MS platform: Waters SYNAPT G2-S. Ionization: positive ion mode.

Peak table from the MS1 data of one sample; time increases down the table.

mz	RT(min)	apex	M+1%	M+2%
411.047	4.52	8.2e2	-	-
466.987	4.52	7.9e2	-	-
466.740	4.52	7.8e2	-	-
959.952	4.52	7.0e2	122	-
1108.444	4.52	6.9e2	-	-
121.065	4.52	6.6e2	-	-
621.981	4.52	6.0e2	59	-
646.298	4.52	5.4e2	-	-
645.628	4.52	5.3e2	-	-
247.131	4.52	4.8e2	-	-
967.438	4.52	4.7e2	71	-
372.239	4.52	4.1e2	-	-
360.147	4.52	3.9e2	-	-
471.244	4.54	5.0e3	-	-
470.993	4.54	4.5e3	69	-
555.345	4.54	1.9e3	75	-
471.745	4.54	1.4e3	-	-
951.972	4.54	1.2e3	85	-
640.305	4.54	1.2e3	97	-
417.154	4.54	7.2e2	-	-
258.084	4.54	5.7e2	-	-
480.730	4.54	5.7e2	-	-
214.089	4.54	4.7e2	-	-
480.479	4.54	4.6e2	-	-
136.076	4.54	4.5e2	-	-
267.158	4.54	4.1e2	-	-
498.804	4.56	2.9e3	65	-
832.941	4.56	1.0e3	105	-
635.973	4.56	4.3e2	-	-
195.102	4.56	3.8e2	-	-
826.503	4.58	3.4e3	45	-
432.726	4.58	5.0e2	-	-
467.238	4.58	5.0e2	-	-
353.066	4.58	4.4e2	-	-
555.632	4.58	4.1e2	123	-
721.319	4.60	6.8e2	69	-
713.338	4.60	5.1e2	75	-
226.143	4.62	4.2e3	-	-
266.137	4.62	1.9e3	-	-
406.186	4.62	1.1e3	-	-
272.148	4.62	7.8e2	-	-
109.101	4.62	6.0e2	-	-
267.121	4.62	5.4e2	-	-
121.101	4.62	4.4e2	-	-
232.990	4.62	4.2e2	-	-
714.328	4.62	3.7e2	-	-
232.181	4.64	7.4e2	-	-
481.550	4.64	4.3e2	-	-
163.111	4.64	4.2e2	-	-
150.091	4.66	1.1e3	-	-
113.964	4.66	7.3e2	-	-
542.274	4.66	6.8e2	57	-
376.216	4.66	4.6e2	-	-
265.144	4.66	4.2e2	-	-
556.030	4.67	1.2e3	48	-
742.038	4.67	8.7e2	-	-
556.281	4.67	8.5e2	-	-
206.049	4.67	4.8e2	-	-
168.102	4.67	4.0e2	-	-
741.038	4.69	2.3e3	102	-
285.075	4.69	9.5e2	-	-
445.112	4.71	7.2e3	24	-
269.081	4.71	3.3e3	29	-
116.976	4.71	9.0e2	-	-
256.154	4.71	6.1e2	-	-
181.123	4.71	4.4e2	-	-
193.159	4.72	7.7e2	-	-
175.148	4.72	7.6e2	-	-
222.110	4.72	6.2e2	-	-
467.095	4.72	4.7e2	-	-
399.162	4.74	4.4e3	18	-
201.149	4.74	4.3e3	14	-
359.169	4.74	2.2e3	14	-
415.129	4.74	2.0e3	-	-
147.117	4.74	1.6e3	14	-
165.127	4.74	1.5e3	-	-
183.138	4.74	1.1e3	-	-
123.117	4.74	6.2e2	-	-
223.131	4.74	5.6e2	-	-
431.099	4.74	4.9e2	-	-
119.085	4.74	4.9e2	-	-
237.148	4.74	4.7e2	-	-
105.069	4.74	4.2e2	-	-
395.204	4.74	3.8e2	-	-
192.048	4.76	1.8e3	-	-
275.092	4.76	1.2e3	-	-
451.123	4.76	1.1e3	-	-
219.139	4.76	5.1e2	-	-
344.151	4.78	5.3e2	-	-
700.422	4.78	5.1e2	-	-
253.155	4.79	2.9e3	-	-
239.060	4.79	9.6e2	-	-
200.128	4.81	4.1e3	-	-
339.053	4.81	1.3e3	-	-
249.147	4.81	1.2e3	-	-
238.076	4.81	9.9e2	-	-
125.096	4.81	9.5e2	-	-
327.122	4.81	9.1e2	-	-
213.022	4.81	4.9e2	-	-
372.237	4.83	7.2e2	-	-
570.298	4.83	6.7e2	-	-
137.988	4.83	4.8e2	-	-
759.726	4.84	5.1e2	157	-
570.049	4.84	4.4e2	62	-
137.060	4.84	4.4e2	-	-
323.058	4.87	6.4e3	15	5
149.060	4.87	6.7e2	-	-
362.008	4.87	5.0e2	-	-
374.253	4.89	4.9e3	20	-
123.044	4.89	2.2e3	-	-
375.970	4.91	4.0e2	-	-
656.602	4.91	3.9e2	-	-
226.053	4.92	1.6e3	-	-
784.129	4.94	1.5e3	-	-
102.013	4.94	9.4e2	-	-
1150.855	4.94	9.4e2	127	-
634.094	4.94	7.6e2	-	-
792.614	4.94	7.5e2	-	-
344.153	4.94	5.0e2	-	-
1055.817	4.94	4.8e2	143	-
299.092	4.94	4.3e2	-	-
626.905	4.96	5.6e3	-	-
361.005	4.96	2.7e3	-	-
417.155	4.96	1.7e3	25	-
1056.151	4.96	8.1e2	98	-
634.293	4.96	6.3e2	-	-
796.108	4.96	5.4e2	106	-
795.853	4.96	5.1e2	119	-
633.889	4.96	4.3e2	-	-
612.311	4.96	4.2e2	-	-
626.705	4.98	6.5e3	-	-
626.304	4.98	4.5e3	24	-
1043.171	4.98	4.3e3	178	-
1051.163	4.98	1.7e3	20	-
421.037	4.98	1.4e3	-	-
863.390	4.98	1.2e3	62	-
863.642	4.98	1.1e3	-	-
164.107	4.98	1.1e3	-	-
473.230	4.98	5.3e2	-	-
232.094	4.98	5.1e2	-	-
637.086	4.98	5.0e2	-	-
631.496	4.98	5.0e2	-	-
864.143	4.98	4.5e2	-	-
788.123	4.98	4.5e2	140	-
376.975	4.98	4.4e2	-	-
631.294	4.98	3.9e2	-	-
655.995	4.98	3.9e2	-	-
627.104	4.99	2.2e3	-	-
792.364	4.99	1.0e3	50	-
1050.499	4.99	7.9e2	165	-
788.868	4.99	6.9e2	61	-
145.030	4.99	6.3e2	-	-
1055.823	4.99	5.9e2	116	-
634.495	4.99	5.3e2	-	-
180.102	4.99	4.0e2	-	-
150.091	5.01	9.1e2	-	-
265.083	5.01	6.6e2	-	-
1150.523	5.01	6.6e2	110	-
103.008	5.01	6.5e2	-	-
159.957	5.01	6.0e2	-	-
792.113	5.01	5.7e2	35	-
863.899	5.01	5.2e2	-	-
863.143	5.01	4.6e2	-	-
362.163	5.01	4.0e2	-	-
736.371	5.01	3.9e2	-	-
153.055	5.01	3.9e2	-	-
251.162	5.03	3.8e3	22	-
209.118	5.03	7.0e2	-	-
411.163	5.03	4.7e2	-	-
194.117	5.03	4.5e2	-	-
175.148	5.03	4.2e2	-	-
130.065	5.03	3.8e2	-	-
200.128	5.04	5.2e3	13	-
125.097	5.04	8.8e2	-	-
238.076	5.04	5.9e2	-	-
222.111	5.04	4.4e2	-	-
298.108	5.06	4.8e2	-	-
154.123	5.06	4.2e2	-	-
144.992	5.08	1.2e3	-	-
267.158	5.10	6.3e2	-	-
219.138	5.10	5.8e2	-	-
191.143	5.10	4.6e2	-	-
237.149	5.11	8.1e2	-	-
298.201	5.11	7.5e2	-	-
271.191	5.11	5.7e2	-	-
247.092	5.14	6.0e3	-	-
241.075	5.14	6.0e3	10	-
429.206	5.14	4.2e3	21	-
458.159	5.14	3.6e3	-	-
287.118	5.14	1.8e3	-	-
139.112	5.14	1.7e3	-	-
269.080	5.14	1.7e3	-	-
396.237	5.14	1.6e3	-	-
765.245	5.14	1.3e3	40	-
465.177	5.14	1.3e3	-	-
449.211	5.14	1.2e3	-	-
667.298	5.14	1.1e3	-	-
212.049	5.14	1.1e3	-	-
367.022	5.14	9.6e2	-	-
222.101	5.14	8.8e2	-	-
133.065	5.14	7.3e2	-	-
273.091	5.14	7.1e2	-	-
259.086	5.14	7.1e2	-	-
480.142	5.14	6.6e2	-	-
411.194	5.14	6.4e2	-	-
978.710	5.14	5.9e2	-	-
427.217	5.14	5.7e2	-	-
413.266	5.14	5.6e2	-	-
139.007	5.14	4.9e2	-	-
255.081	5.14	4.5e2	-	-
978.959	5.14	4.2e2	-	-
155.987	5.14	4.2e2	-	-
243.101	5.16	2.8e3	19	-
645.314	5.16	2.0e3	42	-
459.165	5.16	1.9e3	35	35
342.227	5.16	1.7e3	-	-
223.064	5.16	1.3e3	-	-
316.071	5.16	1.3e3	-	-
563.125	5.16	1.1e3	-	-
107.049	5.16	9.2e2	-	-
257.047	5.16	7.9e2	-	-
317.079	5.16	7.7e2	-	-
121.101	5.16	7.0e2	-	-
481.143	5.16	6.5e2	-	-
268.112	5.16	5.9e2	-	-
836.098	5.16	4.9e2	121	-
298.073	5.16	4.4e2	-	-
301.107	5.18	2.3e3	15	-
498.065	5.18	1.5e3	-	-
165.127	5.18	1.2e3	-	-
209.135	5.18	1.0e3	-	-
240.159	5.19	7.7e3	15	-
621.828	5.19	7.0e3	95	-
280.152	5.19	3.7e3	-	-
828.769	5.19	3.3e3	136	-
622.580	5.19	3.2e3	-	-
497.864	5.19	1.5e3	-	-
579.307	5.19	1.3e3	103	-
147.117	5.19	1.1e3	-	-
302.134	5.19	6.3e2	-	-
205.121	5.19	5.8e2	-	-
451.187	5.19	5.7e2	-	-
194.154	5.19	4.1e2	-	-
227.085	5.19	4.1e2	-	-
123.117	5.19	4.0e2	-	-
841.419	5.19	3.8e2	-	-
209.115	5.21	5.2e2	-	-
382.997	5.21	4.8e2	-	-
236.168	5.21	4.3e2	-	-
527.169	5.23	6.0e2	-	-
181.122	5.23	5.2e2	-	-
285.076	5.26	4.5e3	-	-
1164.247	5.26	3.4e3	154	-
582.959	5.26	2.6e3	-	-
954.450	5.26	1.5e3	-	-
582.792	5.28	2.1e3	-	-
1171.911	5.28	1.0e3	-	-
455.224	5.30	8.6e2	-	-
886.729	5.31	5.5e3	125	-
227.200	5.33	3.6e3	-	-
403.232	5.33	2.3e3	-	-
211.169	5.35	3.6e3	-	-
271.060	5.35	3.5e3	-	-
193.159	5.35	2.7e3	-	-
121.101	5.35	2.2e3	-	-
775.861	5.35	2.0e3	57	-
235.188	5.35	1.8e3	-	-
783.844	5.35	1.5e3	-	-
858.723	5.35	1.4e3	-	-
241.075	5.36	2.1e3	-	-
225.110	5.36	1.4e3	-	-
301.107	5.36	1.2e3	-	-
200.128	5.41	3.2e3	-	-
221.152	5.43	2.9e3	-	-
123.117	5.43	1.9e3	-	-
265.141	5.43	1.7e3	-	-
251.128	5.43	1.6e3	-	-
225.148	5.43	1.5e3	-	-
236.168	5.43	8.5e2	-	-
473.079	5.44	6.1e3	-	-
121.065	5.44	6.0e3	-	-
219.137	5.46	5.4e2	-	-
251.161	5.48	4.6e3	-	-
416.300	5.48	2.7e3	-	-
351.017	5.51	1.9e3	-	-
372.168	5.51	1.3e3	-	-
125.987	5.53	5.8e2	-	-
635.348	5.56	6.0e3	-	-
289.107	5.56	2.9e3	-	-
265.141	5.58	2.9e3	-	-
958.842	5.60	2.6e3	-	-
861.411	5.62	3.0e3	-	-
301.071	5.62	2.1e3	-	-
236.168	5.63	1.1e3	-	-
239.164	5.68	7.2e3	-	-
441.209	5.68	6.8e3	-	-
397.219	5.68	6.0e3	-	-
221.153	5.68	4.4e3	-	-
177.163	5.68	3.8e3	-	-
102.013	5.70	7.6e2	-	-
278.136	5.71	1.9e3	-	-
244.154	5.73	6.4e3	-	-
109.101	5.76	2.4e3	-	-
398.253	5.78	6.9e3	-	-
411.199	5.78	5.7e3	-	-
147.117	5.78	1.1e3	-	-
1168.201	5.87	7.7e3	-	-
984.011	5.87	7.0e3	-	-
1102.666	5.88	6.0e3	-	-
983.803	5.90	7.7e3	-	-
1032.794	5.90	7.7e3	175	-
891.060	5.90	7.7e3	-	-
1024.289	5.90	6.9e3	-	-
1107.195	5.90	6.0e3	-	-
1098.013	6.22	8.1e3	-	-
1166.339	6.30	7.1e3	-	-
1040.739	6.30	6.9e3	-	-
1166.581	6.30	4.7e3	-	-
1173.191	6.30	4.5e3	-	-
1169.950	6.30	4.2e3	-	-
935.607	6.34	2.3e3	-	-
1039.618	6.34	2.3e3	-	-
1040.672	6.37	6.9e3	-	-
1166.265	6.37	3.4e3	-	-
1039.682	6.42	7.7e3	-	-
1040.054	6.42	5.0e3	-	-
1166.395	6.42	2.1e3	-	-
1098.007	6.44	8.2e3	-	-
1101.200	6.44	8.0e3	-	-
1097.424	6.44	7.4e3	-	-
1112.492	6.44	7.3e3	-	-
985.483	6.44	6.0e3	-	-
984.802	6.44	5.0e3	-	-
1036.566	6.44	2.5e3	-	-
985.594	6.46	7.4e3	-	-
1170.077	6.46	3.5e3	-	-
1036.732	6.46	2.8e3	-	-
1168.961	6.46	1.5e3	-	-
1170.208	6.48	4.1e3	-	-
1181.519	6.48	1.7e3	-	-
1100.302	6.50	7.1e3	-	-
1112.314	6.50	7.1e3	-	-
1039.506	6.50	2.5e3	-	-
982.172	6.50	1.8e3	-	-
1166.078	6.52	2.6e3	-	-
1039.230	6.52	1.6e3	-	-
1098.331	6.54	8.1e3	-	-
1182.031	6.54	7.6e3	-	-
1166.632	6.54	6.9e3	-	-
1181.895	6.54	5.7e3	-	-
1101.897	6.54	5.2e3	-	-
1169.446	6.54	4.4e3	-	-
1169.079	6.54	4.2e3	-	-
1166.014	6.54	2.7e3	-	-
1037.015	6.54	1.9e3	-	-
1036.623	6.54	1.5e3	-	-
1101.725	6.55	8.2e3	-	-
1100.070	6.55	7.0e3	-	-
1039.413	6.55	6.3e3	-	-
1039.565	6.55	5.2e3	-	-
1039.631	6.55	5.0e3	-	-
1040.686	6.55	1.6e3	-	-
982.447	6.55	1.5e3	-	-
984.544	6.55	1.5e3	-	-
1165.829	6.55	9.7e2	-	-
985.702	6.57	2.2e3	-	-
1097.782	6.57	2.1e3	-	-
1036.960	6.59	1.9e3	-	-
1040.621	6.59	1.6e3	-	-
1036.678	6.60	1.9e3	-	-
935.509	6.60	1.4e3	68	-
1097.611	6.62	7.1e3	-	-
1097.712	6.62	6.7e3	-	-
1100.775	6.62	6.1e3	-	-
1112.550	6.62	4.8e3	-	-
1097.961	6.62	4.8e3	-	-
1169.753	6.62	1.8e3	-	-
1039.291	6.62	1.5e3	-	-
1169.333	6.62	1.5e3	-	-
1039.193	6.64	8.1e3	-	-
1050.507	6.64	5.4e3	-	-
1040.458	6.64	5.2e3	-	-
384.274	6.64	2.4e3	-	-
1170.639	6.64	1.4e3	-	-
982.486	6.64	1.1e3	-	-
1036.903	6.66	2.3e3	-	-
1100.363	6.66	1.7e3	-	-
1101.125	6.66	1.1e3	-	-
1166.338	6.67	1.5e3	-	-
1181.709	6.69	6.3e3	-	-
1050.679	6.69	5.6e3	-	-
1039.453	6.69	2.1e3	-	-
982.276	6.69	1.2e3	-	-
1101.186	6.71	6.9e3	-	-
1097.485	6.71	6.0e3	-	-
1181.780	6.71	5.5e3	-	-
1169.203	6.71	5.5e3	-	-
1097.832	6.71	5.2e3	-	-
1112.199	6.72	1.0e3	-	-
250.178	6.75	2.8e3	-	-
